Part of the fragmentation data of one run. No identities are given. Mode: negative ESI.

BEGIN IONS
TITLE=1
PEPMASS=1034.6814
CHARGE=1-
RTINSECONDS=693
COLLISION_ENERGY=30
74.0247 11
464.3015 100
465.3046 13
569.3317 3
END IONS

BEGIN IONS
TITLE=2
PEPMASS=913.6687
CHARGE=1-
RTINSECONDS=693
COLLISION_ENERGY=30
74.0247 19
448.3067 9
464.3015 100
465.3049 17
END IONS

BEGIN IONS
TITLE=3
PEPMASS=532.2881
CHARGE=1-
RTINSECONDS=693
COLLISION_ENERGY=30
68.1018 3
74.0247 41
121.0293 6
402.3029 4
448.3055 6
464.2345 2
464.3014 100
465.3050 9
468.2744 4
486.2835 11
532.2913 57
END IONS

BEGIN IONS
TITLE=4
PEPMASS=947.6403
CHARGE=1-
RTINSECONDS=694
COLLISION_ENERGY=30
498.2892 100
499.2925 19
END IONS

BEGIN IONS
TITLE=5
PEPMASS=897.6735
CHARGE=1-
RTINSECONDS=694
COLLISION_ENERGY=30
74.0247 22
448.3064 100
449.3096 21
END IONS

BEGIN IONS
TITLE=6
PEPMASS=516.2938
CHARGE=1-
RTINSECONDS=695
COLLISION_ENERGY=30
74.0246 64
434.9580 4
448.2447 6
448.3065 100
449.3091 10
471.5052 4
516.2940 84
END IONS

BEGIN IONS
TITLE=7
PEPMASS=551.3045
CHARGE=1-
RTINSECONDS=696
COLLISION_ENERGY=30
96.9599 3
137.8269 1
551.3044 100
END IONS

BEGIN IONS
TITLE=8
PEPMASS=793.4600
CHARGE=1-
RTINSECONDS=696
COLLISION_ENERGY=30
59.0136 10
62.9878 10
66.0855 9
76.8717 9
144.9214 10
243.2568 9
331.3830 10
361.1244 9
695.1415 12
782.7703 11
793.4579 100
END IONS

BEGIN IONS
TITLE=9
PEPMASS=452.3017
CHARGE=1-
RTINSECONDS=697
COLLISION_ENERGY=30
99.0579 8
407.2800 100
425.2896 20
452.3080 30
END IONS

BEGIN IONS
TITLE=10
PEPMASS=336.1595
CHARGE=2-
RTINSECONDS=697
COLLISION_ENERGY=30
57.0343 3
61.9070 2
67.2038 3
70.6244 2
71.0138 3
75.0087 17
76.4116 2
85.0294 9
96.9600 13
96.9649 2
99.0082 3
102.9488 2
113.0239 6
141.6011 2
146.9385 7
190.9282 5
202.7849 2
211.0673 3
258.0442 2
283.1479 3
292.0191 2
336.1592 100
421.9785 3
479.2846 5
497.2943 15
498.2902 3
END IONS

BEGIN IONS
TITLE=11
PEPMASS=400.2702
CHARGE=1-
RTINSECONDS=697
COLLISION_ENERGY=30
94.1036 8
119.0646 8
121.0293 100
266.2126 13
266.2463 9
313.0721 47
354.2649 32
400.2760 9
END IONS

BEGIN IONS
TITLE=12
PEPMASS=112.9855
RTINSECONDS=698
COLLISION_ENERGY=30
82.6105 100
97.4414 86
107.3363 90
END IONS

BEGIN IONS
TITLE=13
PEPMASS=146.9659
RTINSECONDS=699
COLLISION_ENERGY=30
58.9590 5
61.9883 100
62.9927 2
87.9251 13
90.9335 3
102.9486 29
119.9330 2
123.9461 7
END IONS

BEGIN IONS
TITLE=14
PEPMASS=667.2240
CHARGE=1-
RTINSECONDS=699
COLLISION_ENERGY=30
57.3996 12
57.8749 10
64.3620 14
67.7673 27
67.7714 100
67.8868 12
69.4500 11
97.4408 59
145.7182 12
150.7102 12
218.3633 12
300.5699 13
393.6836 14
420.3740 14
END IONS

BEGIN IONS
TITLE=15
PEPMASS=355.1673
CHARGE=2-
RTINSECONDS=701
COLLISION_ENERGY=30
57.0341 2
59.0138 10
59.4813 6
67.7730 7
71.0138 8
75.0087 4
85.0294 24
87.0082 3
89.0239 3
95.0137 7
96.9595 2
97.4424 2
99.0087 9
103.0035 4
113.0242 50
114.0272 2
117.0192 4
129.0186 3
175.0245 11
267.1510 79
267.6526 20
355.1672 44
535.3096 100
536.3127 27
537.3138 3
END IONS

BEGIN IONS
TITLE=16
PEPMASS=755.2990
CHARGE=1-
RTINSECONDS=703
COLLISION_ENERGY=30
121.0293 92
149.1737 58
159.8547 56
202.8622 55
223.0963 100
249.8732 59
446.9594 60
614.5773 58
END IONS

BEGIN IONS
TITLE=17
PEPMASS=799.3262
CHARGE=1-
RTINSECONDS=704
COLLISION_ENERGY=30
67.9855 100
67.9894 49
89.0243 39
121.0294 32
292.6810 21
302.1193 24
678.8500 30
772.3741 34
END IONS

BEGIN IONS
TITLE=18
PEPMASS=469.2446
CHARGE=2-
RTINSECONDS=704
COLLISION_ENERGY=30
71.0138 6
75.0085 6
78.9591 4
85.0295 8
96.9599 16
99.0449 6
101.0243 5
113.0242 4
116.0357 3
193.1635 3
289.0905 3
469.2418 100
601.4112 4
683.4133 4
715.4353 4
734.0018 3
759.4445 4
771.7283 3
END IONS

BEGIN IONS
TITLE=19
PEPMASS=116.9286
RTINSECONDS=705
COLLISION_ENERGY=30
60.4139 74
65.9139 85
69.8786 97
70.3915 79
71.7706 86
85.6582 87
88.3041 96
97.6086 83
106.7839 100
END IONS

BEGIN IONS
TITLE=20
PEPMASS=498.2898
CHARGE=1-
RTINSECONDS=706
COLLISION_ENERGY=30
218.1299 1
259.1412 1
260.7274 1
498.2890 100
END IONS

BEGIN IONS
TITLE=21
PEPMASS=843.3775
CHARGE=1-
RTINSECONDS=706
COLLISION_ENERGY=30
58.9333 53
89.0244 71
121.0297 100
223.2278 95
772.4601 63
790.6177 69
END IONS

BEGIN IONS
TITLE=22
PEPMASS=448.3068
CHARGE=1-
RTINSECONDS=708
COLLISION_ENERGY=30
62.6303 2
67.3684 2
68.6314 9
74.0247 45
97.4400 6
137.5662 2
138.7485 3
184.2525 2
192.5652 3
424.6378 3
431.0812 2
448.3069 100
END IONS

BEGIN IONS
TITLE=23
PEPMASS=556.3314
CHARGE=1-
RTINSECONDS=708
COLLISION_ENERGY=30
61.9289 1
556.3311 100
END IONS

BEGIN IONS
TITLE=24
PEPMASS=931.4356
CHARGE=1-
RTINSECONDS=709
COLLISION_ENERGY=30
121.0289 86
376.7464 74
772.4802 92
772.6190 83
858.2670 100
END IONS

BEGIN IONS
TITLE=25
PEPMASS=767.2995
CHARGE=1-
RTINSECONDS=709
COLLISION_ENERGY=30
59.0138 2
121.0294 100
122.0326 2
165.0190 4
181.0660 2
209.0454 27
223.1103 2
225.0560 4
253.0719 6
297.0985 4
313.0717 16
357.0603 3
401.0851 10
665.2476 8
709.2725 3
767.2981 35
END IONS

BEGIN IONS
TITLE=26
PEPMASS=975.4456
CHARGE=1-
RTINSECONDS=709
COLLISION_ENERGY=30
121.0290 100
127.9359 49
689.9471 82
END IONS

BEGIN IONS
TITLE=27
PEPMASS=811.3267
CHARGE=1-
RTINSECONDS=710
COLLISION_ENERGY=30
67.8870 17
114.8532 2
121.0294 100
122.0328 4
165.0190 5
181.0663 3
209.0453 24
225.0552 5
253.0712 5
297.0998 2
313.0717 14
357.0623 3
388.6625 2
401.0872 6
405.2645 28
489.1400 2
709.2739 4
753.3155 4
811.3279 36
END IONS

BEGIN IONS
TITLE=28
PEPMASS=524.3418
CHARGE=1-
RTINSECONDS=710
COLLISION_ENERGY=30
53.0278 4
152.9956 8
302.0139 4
368.1040 5
407.2823 6
437.3090 77
524.3425 100
END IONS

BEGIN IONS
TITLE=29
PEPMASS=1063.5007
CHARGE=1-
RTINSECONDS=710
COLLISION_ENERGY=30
103.8827 32
107.0776 31
121.0291 80
143.1267 35
222.9427 42
276.3334 37
432.6669 42
598.8729 37
1063.5098 100
END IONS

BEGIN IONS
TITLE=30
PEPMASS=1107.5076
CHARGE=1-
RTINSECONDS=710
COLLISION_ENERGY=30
121.0298 75
189.1615 32
255.9626 31
569.4606 35
1107.5236 100
END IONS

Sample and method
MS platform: Thermo Scientific Q Exactive Plus
Accession: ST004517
